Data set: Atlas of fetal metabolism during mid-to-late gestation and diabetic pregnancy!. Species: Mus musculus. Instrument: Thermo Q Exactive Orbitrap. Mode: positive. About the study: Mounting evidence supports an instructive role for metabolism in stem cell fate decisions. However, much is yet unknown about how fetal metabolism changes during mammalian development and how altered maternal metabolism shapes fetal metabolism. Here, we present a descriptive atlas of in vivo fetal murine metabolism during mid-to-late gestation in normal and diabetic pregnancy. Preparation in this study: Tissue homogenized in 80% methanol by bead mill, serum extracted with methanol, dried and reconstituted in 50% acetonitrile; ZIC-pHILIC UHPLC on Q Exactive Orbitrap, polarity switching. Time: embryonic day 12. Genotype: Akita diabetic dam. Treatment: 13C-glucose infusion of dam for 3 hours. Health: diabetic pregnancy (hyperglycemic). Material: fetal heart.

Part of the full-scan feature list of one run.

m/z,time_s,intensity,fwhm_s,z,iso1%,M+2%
85.0651,178,2.2e4,31,-,-,-
271.2257,178,2.1e4,22,-,-,-
282.2524,178,2.1e4,12,-,-,-
168.1014,181,1.5e5,41,-,-,-
240.1011,181,1.5e5,47,1,21,-
282.2947,181,8.1e4,38,-,-,-
176.0913,181,5.2e4,79,-,-,-
280.2787,181,4.7e4,22,-,-,-
245.0583,181,2.8e4,38,-,-,-
206.0805,181,2.6e4,35,-,-,-
465.2075,181,1.9e4,44,-,-,-
220.0950,181,1.9e4,47,-,-,-
282.2207,184,4.1e4,25,-,-,-
309.3252,184,4.0e4,54,-,-,-
219.1333,184,3.8e4,50,-,-,-
151.0610,184,3.4e4,44,-,-,-
232.1174,184,3.2e4,50,-,-,-
240.9996,184,2.8e4,37,-,-,-
403.1735,184,2.7e4,19,-,-,-
254.2469,184,2.3e4,22,-,-,-
133.0791,184,2.2e4,114,-,-,-
295.2734,184,2.1e4,25,-,-,-
254.1013,184,2.0e4,38,-,-,-
172.0422,184,2.0e4,34,-,-,-
236.0908,187,3.9e4,50,-,-,-
221.0146,187,3.5e4,44,-,-,-
186.0756,187,3.0e4,88,-,-,-
113.0597,187,3.0e4,50,-,-,-
230.0841,187,2.9e4,38,-,-,-
441.1502,187,2.3e4,19,-,-,-
274.1639,187,2.3e4,47,-,-,-
244.1899,187,2.1e4,57,-,-,-
332.1845,187,2.1e4,79,-,-,-
401.1580,187,1.8e4,19,-,-,-
134.0809,191,1.5e5,34,-,-,-
243.1024,191,1.3e5,54,-,-,-
164.0913,191,3.8e4,41,-,-,-
154.0607,191,2.3e4,22,-,-,-
276.1796,194,1.2e5,72,1,15,-
101.0599,194,9.1e4,41,-,-,-
220.1282,194,6.6e4,41,-,-,-
238.0926,194,5.8e4,35,-,-,-
283.1026,194,4.7e4,38,-,-,-
264.0809,194,4.3e4,50,-,-,-
180.1014,194,4.1e4,57,-,-,-
165.0857,194,2.5e4,41,-,-,-
312.1289,194,2.1e4,41,-,-,-
236.1121,194,2.0e4,76,-,-,-
372.3093,194,2.0e4,13,-,-,-
231.1425,194,1.9e4,63,-,-,-
188.1641,194,1.8e4,28,-,-,-
238.1794,194,1.7e4,73,-,-,-
520.2303,194,1.5e4,38,-,-,-
281.2940,197,2.0e5,53,-,-,-
220.1506,197,6.1e4,47,-,-,-
246.1136,197,5.6e4,57,-,-,-
220.1316,197,3.6e4,32,-,-,-
113.0346,197,3.2e4,41,-,-,-
156.9980,197,3.1e4,19,-,-,-
268.1177,197,2.8e4,22,-,-,-
220.0742,197,2.3e4,44,-,-,-
217.0814,197,1.9e4,41,-,-,-
186.1233,197,1.7e4,47,-,-,-
453.1860,200,1.5e5,57,1,19,-
220.0287,200,5.0e4,29,-,-,-
261.0278,200,3.6e4,51,-,-,-
220.1618,200,3.5e4,38,-,-,-
212.1371,200,2.6e4,89,-,-,-
268.0556,200,2.6e4,16,-,-,-
151.1114,200,1.8e4,73,-,-,-
215.1635,200,1.6e4,44,-,-,-
184.0963,203,9.2e4,60,-,-,-
220.0826,203,7.9e4,44,-,-,-
145.0685,203,6.4e4,47,-,-,-
221.1151,203,4.6e4,54,-,-,-
220.2033,203,4.5e4,25,-,-,-
224.1849,203,2.7e4,149,-,-,-
175.1073,203,2.1e4,73,-,-,-
280.1616,203,1.7e4,25,-,-,-
275.1412,203,1.6e4,16,-,-,-
251.0536,203,1.4e4,19,-,-,-
323.1799,206,1.3e5,54,-,-,-
461.2088,206,1.1e5,47,1,25,-
258.0729,206,1.0e5,54,-,-,-
269.1000,206,7.5e4,41,-,-,-
464.2046,206,7.0e4,76,-,-,-
212.0629,206,5.8e4,25,-,-,-
182.0556,206,3.4e4,44,-,-,-
273.1196,206,3.4e4,51,-,-,-
324.0904,206,2.6e4,51,-,-,-
372.0762,206,2.5e4,35,-,-,-
192.1497,206,2.3e4,16,-,-,-
191.0479,206,2.1e4,29,-,-,-
192.1883,206,1.8e4,13,-,-,-
99.0555,206,1.7e4,57,-,-,-
192.1518,206,1.6e4,16,-,-,-
245.1173,206,1.4e4,16,-,-,-
479.1902,209,2.4e5,44,1,21,-
258.1076,209,1.2e5,41,-,-,-
271.1130,209,5.9e4,47,-,-,-
